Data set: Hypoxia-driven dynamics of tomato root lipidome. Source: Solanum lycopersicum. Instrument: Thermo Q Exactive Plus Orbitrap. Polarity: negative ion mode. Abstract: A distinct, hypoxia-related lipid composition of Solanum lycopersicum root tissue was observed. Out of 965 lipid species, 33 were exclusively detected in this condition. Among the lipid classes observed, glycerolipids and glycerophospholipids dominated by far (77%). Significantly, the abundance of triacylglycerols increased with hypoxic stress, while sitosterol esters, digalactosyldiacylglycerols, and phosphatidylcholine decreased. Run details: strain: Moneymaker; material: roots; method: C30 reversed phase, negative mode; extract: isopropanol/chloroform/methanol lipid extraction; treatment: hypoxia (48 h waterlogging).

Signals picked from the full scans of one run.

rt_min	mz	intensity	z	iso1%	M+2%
11.31	710.477	1.8e5	-	-	-
11.31	714.509	1.0e5	-	-	-
11.31	973.475	9.1e4	-	-	-
11.33	824.480	7.9e4	-	-	-
11.35	974.475	5.4e4	-	-	-
11.38	764.526	6.4e4	-	-	-
11.38	814.516	6.2e4	-	-	-
11.41	636.425	6.1e4	1	45	-
11.43	239.059	1.9e5	-	-	-
11.43	711.480	8.4e4	-	-	-
11.43	165.040	6.7e4	-	-	-
11.43	223.028	6.0e4	-	-	-
11.44	145.922	3.2e5	-	-	-
11.44	313.079	8.3e4	-	-	-
11.45	933.505	2.6e5	1	64	29
11.45	887.514	2.6e5	1	59	-
11.47	109.290	6.5e4	-	-	-
11.51	798.529	2.3e5	1	37	13
11.51	112.945	1.4e5	-	-	-
11.51	112.980	1.3e5	-	-	-
11.51	789.515	7.4e4	1	55	-
11.51	684.461	5.9e4	-	-	-
11.54	739.456	1.1e5	1	49	-
11.54	655.435	5.5e4	1	51	-
11.54	193.931	5.4e4	-	-	-
11.57	226.978	1.5e5	-	-	-
11.57	112.980	1.5e5	-	-	-
11.57	180.973	7.2e4	-	-	-
11.59	756.483	4.8e5	1	48	16
11.59	258.901	3.3e5	-	-	-
11.59	782.498	2.1e5	1	41	18
11.59	200.858	1.5e5	-	-	-
11.59	342.855	1.1e5	-	-	-
11.59	112.946	1.1e5	-	-	-
11.59	303.899	1.1e5	1	23	-
11.59	341.857	9.7e4	-	-	-
11.59	158.968	8.1e4	-	-	-
11.59	259.901	7.9e4	-	-	-
11.59	765.474	7.2e4	-	-	-
11.59	115.915	7.1e4	-	-	-
11.59	115.915	6.1e4	-	-	-
11.59	336.856	5.2e4	-	-	-
11.59	119.923	5.1e4	-	-	-
11.62	212.910	5.7e5	-	-	-
11.62	112.988	1.6e5	-	-	-
11.62	600.467	1.4e5	1	40	12
11.62	792.537	1.3e5	-	-	-
11.62	643.179	1.3e5	1	47	25
11.62	597.189	1.0e5	-	-	-
11.62	199.850	8.3e4	-	-	-
11.62	437.206	8.2e4	-	-	-
11.62	551.199	7.6e4	1	20	-
11.62	206.972	7.3e4	-	-	-
11.62	696.461	6.9e4	-	-	-
11.62	213.910	6.5e4	-	-	-
11.62	407.169	5.8e4	-	-	-
11.65	819.501	4.8e5	1	49	16
11.65	146.922	2.8e5	-	-	-
11.65	740.525	2.7e5	1	54	-
11.65	812.545	2.7e5	1	55	-
11.65	113.023	2.3e5	-	-	-
11.65	765.516	1.5e5	1	64	-
11.68	714.508	1.5e5	1	43	-
11.73	588.467	1.6e5	1	36	-
11.73	127.039	9.2e4	-	-	-
11.76	791.532	2.4e5	-	-	-
11.83	885.422	1.3e5	1	56	-
11.83	112.998	7.0e4	-	-	-
11.83	737.565	6.0e4	-	-	-
11.83	735.843	5.9e4	1	40	-
11.85	836.418	8.2e4	1	57	-
11.85	884.423	7.6e4	-	-	-
11.89	731.488	2.1e5	1	43	-
11.89	728.488	5.3e4	1	41	-
11.91	774.530	6.0e5	-	-	-
11.91	769.503	4.8e5	1	48	13
11.91	383.259	2.6e5	-	-	-
11.91	829.513	1.5e5	1	42	-
11.91	843.413	6.0e4	1	49	-
11.94	740.487	3.0e5	1	54	20
11.94	158.968	9.7e4	-	-	-
11.99	113.925	5.3e5	-	-	-
11.99	159.039	9.5e4	-	-	-
11.99	384.263	7.5e4	-	-	-
12.01	870.526	1.6e5	1	74	-
12.01	158.981	1.2e5	-	-	-
12.04	838.561	5.1e5	1	45	10
12.04	780.519	3.2e5	1	46	17
12.04	118.931	7.7e4	-	-	-
12.07	754.503	1.2e5	1	50	-
12.07	158.908	7.2e4	-	-	-
12.07	660.462	6.1e4	-	-	-
12.07	427.343	5.5e4	-	-	-
12.09	815.461	1.0e5	1	57	-
12.09	812.462	6.7e4	-	-	-
12.11	748.514	4.6e5	1	41	31
12.11	757.865	6.3e4	-	-	-
12.13	775.533	3.8e5	1	45	13
12.13	858.468	2.2e5	1	49	35
12.15	117.918	3.6e5	-	-	-
12.17	483.196	9.2e4	-	-	-
12.17	783.599	6.8e4	1	45	-
12.17	144.916	5.3e4	-	-	-
12.20	101.932	4.5e5	-	-	-
12.20	112.945	1.6e5	-	-	-
12.20	115.879	8.8e4	-	-	-
12.20	115.923	8.0e4	-	-	-
12.20	160.990	6.8e4	-	-	-
12.20	146.938	6.2e4	-	-	-
12.20	294.179	6.1e4	1	31	-
12.20	144.865	5.7e4	-	-	-
12.20	808.513	5.4e4	-	-	-
12.22	130.928	2.4e5	-	-	-
12.22	131.914	2.3e5	-	-	-
12.22	597.189	1.6e5	1	40	-
12.22	112.987	1.4e5	-	-	-
12.22	160.917	1.4e5	-	-	-
12.22	437.206	1.2e5	-	-	-
12.22	112.990	6.3e4	-	-	-
12.22	267.160	5.3e4	-	-	-
12.25	724.493	3.9e5	1	49	12
12.25	113.023	2.5e5	-	-	-
12.25	173.925	2.0e5	-	-	-
12.25	213.910	1.0e5	-	-	-
12.25	128.927	9.5e4	-	-	-
12.25	115.959	9.0e4	-	-	-
12.25	780.541	7.0e4	1	41	-
12.25	115.878	7.0e4	-	-	-
12.25	116.968	5.1e4	-	-	-
12.28	118.923	5.8e5	-	-	-
12.28	133.922	5.4e5	1	9	-
12.28	142.928	4.6e5	-	-	-
12.28	145.930	4.3e5	-	-	-
12.28	134.893	3.7e5	-	-	-
12.28	100.925	3.6e5	1	7	-
12.28	162.892	1.5e5	-	-	-
12.28	259.901	1.4e5	-	-	-
12.28	643.179	1.3e5	1	55	-
12.28	221.878	1.3e5	-	-	-
12.28	101.940	1.3e5	-	-	-
12.28	795.529	1.1e5	-	-	-
12.28	551.199	9.8e4	1	39	-
12.28	160.934	7.6e4	-	-	-
12.28	111.007	6.6e4	-	-	-
12.28	261.914	6.4e4	-	-	-
12.28	204.882	5.1e4	-	-	-
12.30	117.918	4.1e5	-	-	-
12.30	796.513	3.6e5	1	40	17
12.30	200.858	3.3e5	-	-	-
12.30	770.498	2.1e5	1	51	-
12.30	199.850	2.0e5	-	-	-
12.30	303.899	2.0e5	-	-	-
12.30	112.988	1.6e5	-	-	-
12.30	342.855	1.4e5	-	-	-
12.30	341.858	1.2e5	-	-	-
12.30	159.893	1.1e5	-	-	-
12.30	118.935	1.0e5	-	-	-
12.30	115.915	9.8e4	-	-	-
12.30	115.924	9.3e4	-	-	-
12.30	407.169	8.7e4	1	33	-
12.30	148.938	8.7e4	-	-	-
12.30	256.906	7.6e4	-	-	-
12.30	201.858	7.4e4	-	-	-
12.30	583.136	6.4e4	-	-	-
12.30	144.928	5.8e4	-	-	-
12.30	343.853	5.8e4	-	-	-
12.30	779.499	5.2e4	-	-	-
12.30	144.917	5.2e4	-	-	-
12.33	134.921	1.5e5	-	-	-
12.33	754.540	1.0e5	1	48	-
12.33	115.960	8.9e4	-	-	-
12.33	180.973	8.4e4	-	-	-
12.33	190.920	8.2e4	-	-	-
12.33	336.856	7.7e4	-	-	-
12.33	206.883	7.4e4	-	-	-
12.33	158.969	6.7e4	-	-	-
12.36	226.978	2.9e5	-	-	-
12.36	118.926	2.5e5	-	-	-
12.36	112.980	1.6e5	-	-	-
12.36	102.931	1.2e5	-	-	-
12.36	136.890	1.2e5	-	-	-
12.36	101.923	1.1e5	-	-	-
12.36	156.894	8.8e4	-	-	-
12.36	206.972	8.3e4	-	-	-
12.36	257.909	8.1e4	-	-	-
12.36	164.895	8.0e4	-	-	-
12.36	794.535	7.3e4	-	-	-
12.36	353.213	7.1e4	-	-	-
12.36	728.527	7.1e4	1	68	-
12.36	210.916	6.8e4	-	-	-
12.36	666.472	6.5e4	1	54	-
12.36	333.856	6.4e4	-	-	-
12.36	144.959	6.4e4	-	-	-
12.36	330.857	5.8e4	-	-	-
12.36	762.506	5.2e4	-	-	-
12.38	113.988	5.7e5	-	-	-
12.38	114.933	4.1e5	-	-	-
12.38	575.435	1.5e5	1	27	-
12.38	693.473	1.5e5	1	44	-
12.38	160.892	1.1e5	-	-	-
12.38	334.855	7.0e4	-	-	-
12.38	161.893	7.0e4	-	-	-
12.38	682.488	6.8e4	1	43	-
12.38	643.442	6.4e4	-	-	-
12.38	176.912	5.4e4	-	-	-
12.38	304.899	5.1e4	-	-	-
12.41	750.507	2.3e5	1	37	-
12.41	602.483	2.2e5	1	31	-
12.41	705.472	1.8e5	1	55	-
12.41	743.487	1.6e5	1	53	-
12.41	112.981	1.4e5	-	-	-
12.41	216.853	1.1e5	-	-	-
12.41	728.479	1.0e5	1	43	-
12.41	614.501	9.1e4	-	-	-
12.41	340.860	6.5e4	-	-	-
12.41	795.502	6.1e4	-	-	-
12.50	112.998	6.1e4	-	-	-
12.52	976.491	5.3e4	-	-	-
12.54	797.535	5.5e4	-	-	-
12.54	894.548	5.1e4	1	51	-
12.59	975.492	7.6e4	-	-	-
12.60	754.504	8.7e4	-	-	-
12.61	827.334	6.6e4	1	49	-
12.62	772.517	9.2e4	1	54	-
12.62	112.998	5.3e4	-	-	-
12.63	766.546	9.5e4	-	-	-
12.65	719.488	2.3e5	1	49	-
12.65	830.573	1.3e5	-	-	-
12.65	816.532	6.2e4	1	69	42
12.70	690.508	7.3e4	1	44	-
12.72	889.530	1.6e5	1	50	10
12.72	947.595	1.1e5	1	52	-
12.74	856.525	1.1e5	1	55	-
12.74	935.520	9.9e4	1	66	22
12.74	791.531	7.0e4	1	56	-
12.74	715.456	6.9e4	-	-	-
12.74	109.514	5.2e4	-	-	-
12.76	117.935	3.2e5	-	-	-
12.76	578.419	8.1e4	1	31	-
12.79	741.472	1.7e5	-	-	-
12.82	112.988	8.2e4	-	-	-
12.82	767.488	6.7e4	1	45	-
12.82	112.998	6.1e4	-	-	-
12.82	693.451	5.6e4	-	-	-
12.85	760.558	1.3e5	-	-	-
12.85	112.980	9.6e4	-	-	-
12.86	886.536	5.8e5	1	56	20
12.86	840.546	4.7e5	1	47	14
12.86	726.551	2.1e5	1	44	11
12.86	814.561	1.4e5	1	56	-
12.86	112.945	9.9e4	-	-	-
12.89	767.532	4.1e5	1	42	17
12.89	145.049	3.2e5	-	-	-
12.89	118.923	1.6e5	-	-	-
12.89	762.531	8.1e4	1	55	47
12.89	657.451	6.6e4	1	44	-
12.93	429.359	1.2e5	1	24	-
12.93	112.980	1.0e5	-	-	-
12.93	112.946	6.4e4	-	-	-
12.93	342.855	5.1e4	-	-	-
12.95	138.018	2.0e5	-	-	-
12.95	158.968	5.3e4	-	-	-
12.98	212.910	2.7e5	-	-	-
12.98	258.901	2.1e5	-	-	-
12.98	313.079	1.3e5	1	25	17
12.98	239.060	1.1e5	-	-	-
12.98	165.040	1.1e5	-	-	-
12.98	200.858	9.9e4	-	-	-
12.98	131.914	8.1e4	-	-	-
12.98	643.179	7.9e4	1	46	-
12.98	483.278	5.2e4	1	36	-
13.01	136.890	1.8e5	-	-	-
13.01	135.894	7.2e4	-	-	-
13.01	212.849	6.3e4	-	-	-
13.01	209.849	5.2e4	-	-	-
13.01	210.848	5.1e4	-	-	-
13.03	845.428	2.1e5	1	49	18
13.08	830.570	9.0e4	-	-	-
13.10	561.523	1.4e5	1	31	-
13.10	838.435	7.4e4	-	-	-
13.14	886.439	6.4e4	-	-	-
13.16	760.558	2.1e5	1	49	14
13.16	831.531	1.9e5	1	59	17
13.16	715.502	1.9e5	1	17	-
13.16	887.439	9.2e4	1	70	26
13.17	852.575	8.9e4	1	51	-
13.19	113.023	8.9e4	-	-	-
13.19	384.263	5.8e4	-	-	-
13.21	767.531	1.3e5	1	51	-
13.21	822.566	6.9e4	1	45	-
13.23	598.506	4.5e5	1	35	11
13.23	843.530	9.0e4	1	66	-
13.23	781.632	5.1e4	-	-	-
13.26	666.493	9.8e4	1	48	-
13.28	117.935	4.2e5	-	-	-
13.28	145.049	3.0e5	-	-	-
13.28	405.338	6.0e4	-	-	-
13.31	756.519	4.3e5	1	42	12
13.31	158.968	5.5e4	-	-	-
13.33	596.490	2.4e5	1	41	-
13.33	771.519	2.2e5	-	-	-
13.33	664.477	1.4e5	1	40	-
13.33	710.466	1.3e5	1	54	-
13.33	768.518	7.8e4	1	57	-
13.36	688.492	5.9e4	1	64	-
13.39	707.488	1.8e5	1	39	-
13.39	733.503	7.0e4	1	37	-
13.41	112.980	1.3e5	-	-	-
13.41	835.559	9.9e4	1	56	-
13.44	146.922	2.7e5	-	-	-
13.44	824.547	8.6e4	1	39	-
13.47	859.535	6.0e5	1	53	16
13.49	756.563	2.5e5	1	61	15
13.49	127.039	1.1e5	-	-	-
13.49	181.086	8.7e4	-	-	-
13.49	113.024	7.8e4	-	-	-
13.49	870.541	7.2e4	1	46	-
13.52	776.545	4.2e5	1	39	11
13.52	798.529	2.2e5	1	42	-
13.52	112.998	6.9e4	-	-	-
13.55	113.988	5.4e5	-	-	-
13.55	683.466	2.7e5	1	44	-
13.55	787.577	7.4e4	-	-	-
13.55	115.879	6.7e4	-	-	-
13.55	680.488	6.2e4	1	39	-
13.55	193.931	5.5e4	-	-	-
13.55	158.990	5.1e4	-	-	-
13.58	159.978	4.0e5	-	-	-
13.58	112.987	1.2e5	-	-	-
13.58	873.550	9.9e4	1	39	-
13.58	216.853	7.9e4	-	-	-
13.60	772.514	4.8e5	1	45	14
13.60	145.050	3.3e5	-	-	-
13.60	739.541	2.4e5	-	-	-
13.60	781.548	1.3e5	1	36	-
13.60	136.890	9.7e4	-	-	-
13.60	187.888	7.4e4	-	-	-
13.60	484.250	6.8e4	-	-	-
13.60	333.856	5.2e4	-	-	-
13.60	158.911	5.1e4	-	-	-
13.63	340.236	2.0e5	-	-	-
13.63	112.945	1.6e5	-	-	-
13.63	786.574	1.6e5	-	-	-
13.63	437.206	9.5e4	-	-	-
13.63	900.551	5.1e4	1	51	-
13.66	113.988	5.4e5	-	-	-
13.66	793.515	4.6e5	1	40	15
13.66	112.980	1.5e5	-	-	-
13.66	114.989	1.2e5	-	-	-
13.66	158.968	8.4e4	-	-	-
13.66	101.923	8.3e4	-	-	-
13.66	145.926	8.1e4	-	-	-
13.66	158.909	7.5e4	-	-	-
13.66	115.915	6.8e4	-	-	-
13.66	112.990	6.5e4	-	-	-
13.66	152.034	6.2e4	-	-	-
13.68	160.973	3.7e5	-	-	-
13.68	764.523	2.5e5	1	50	14
13.68	138.019	2.1e5	-	-	-
13.68	131.914	1.7e5	1	17	-
13.68	112.946	1.4e5	-	-	-
13.68	259.901	9.3e4	-	-	-
13.68	551.199	8.5e4	-	-	-
13.68	206.972	8.3e4	-	-	-
13.68	213.910	8.1e4	-	-	-
13.68	407.169	7.9e4	-	-	-
13.68	184.889	6.9e4	-	-	-
13.68	653.512	6.3e4	-	-	-
13.68	115.961	5.8e4	-	-	-
13.68	160.990	5.7e4	-	-	-
13.68	999.626	5.4e4	-	-	-
13.68	770.535	5.3e4	-	-	-
13.71	113.925	5.5e5	-	-	-
13.71	784.514	4.2e5	1	40	19
13.71	118.923	4.1e5	-	-	-
13.71	114.933	3.2e5	-	-	-
13.71	226.978	1.8e5	-	-	-
13.71	173.925	1.5e5	-	-	-
13.71	342.855	1.5e5	-	-	-
13.71	303.899	1.3e5	1	25	-
13.71	162.892	1.2e5	1	19	14
13.71	158.969	8.7e4	-	-	-
13.71	159.039	7.3e4	-	-	-
13.71	709.482	6.9e4	1	38	-
13.71	160.934	6.4e4	-	-	-
13.71	164.895	6.2e4	-	-	-
13.71	206.883	6.0e4	-	-	-
13.71	721.503	5.8e4	-	-	-
13.74	189.920	5.0e5	-	-	-
13.74	258.901	4.8e5	-	-	-
13.74	133.922	4.4e5	1	10	-
13.74	117.918	3.5e5	-	-	-
13.74	101.932	3.4e5	-	-	-
13.74	142.928	3.3e5	-	-	-
13.74	145.930	2.9e5	-	-	-
13.74	200.858	2.1e5	-	-	-
13.74	130.928	1.8e5	-	-	-
13.74	194.082	1.5e5	-	-	-
13.74	134.921	1.3e5	-	-	-
13.74	160.978	1.3e5	-	-	-
